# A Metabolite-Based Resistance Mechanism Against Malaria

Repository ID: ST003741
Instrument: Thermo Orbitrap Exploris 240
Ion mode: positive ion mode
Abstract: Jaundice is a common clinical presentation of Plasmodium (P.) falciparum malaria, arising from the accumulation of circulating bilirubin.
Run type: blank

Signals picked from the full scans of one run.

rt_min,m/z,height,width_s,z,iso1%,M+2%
7.61,365.3449,1.0e4,60,-,-,-
7.61,608.3838,9.5e3,44,-,-,-
7.62,378.3571,1.7e4,115,-,-,-
7.62,524.3600,1.2e4,35,-,-,-
7.62,141.1132,9.4e3,42,-,-,-
7.67,178.8806,1.2e4,20,-,-,-
7.67,374.8814,1.0e4,7,-,-,-
7.67,243.9414,1.0e4,37,-,-,-
7.67,351.8432,9.8e3,48,-,-,-
7.68,142.0972,1.5e4,190,-,-,-
7.68,308.8896,1.4e4,44,-,-,-
7.68,158.9635,1.2e4,46,-,-,-
7.68,332.3203,1.2e4,48,-,-,-
7.68,221.1136,1.0e4,28,-,-,-
7.70,226.9511,4.2e4,49,-,-,-
7.70,238.9069,3.5e4,62,-,-,-
7.70,332.3433,1.2e4,9,-,-,-
7.70,270.1906,1.0e4,70,-,-,-
7.70,155.1064,9.5e3,10,-,-,-
7.71,306.8943,2.7e4,27,-,-,-
7.71,156.1128,1.3e4,47,-,-,-
7.71,240.9023,1.2e4,54,-,-,-
7.71,107.9665,1.2e4,39,-,-,-
7.71,173.1168,1.1e4,11,-,-,-
7.71,455.8225,1.1e4,6,-,-,-
7.73,117.1384,1.1e5,4,-,-,-
7.73,390.8555,1.2e4,18,-,-,-
7.74,323.8659,4.3e4,40,-,-,-
7.74,313.8371,2.1e4,44,-,-,-
7.74,222.1121,1.8e4,77,-,-,-
7.74,557.4441,9.9e3,43,-,-,-
7.76,277.1042,8.7e4,18,1,10,-
7.76,322.8681,2.4e4,45,-,-,-
7.76,232.8962,2.3e4,36,-,-,-
7.76,324.8635,1.4e4,18,-,-,-
7.76,231.0989,1.1e4,6,-,-,-
7.76,371.2549,1.0e4,6,-,-,-
7.76,72.0442,9.9e3,30,-,-,-
7.76,106.9503,9.5e3,9,-,-,-
7.77,233.0782,8.4e4,9,-,-,-
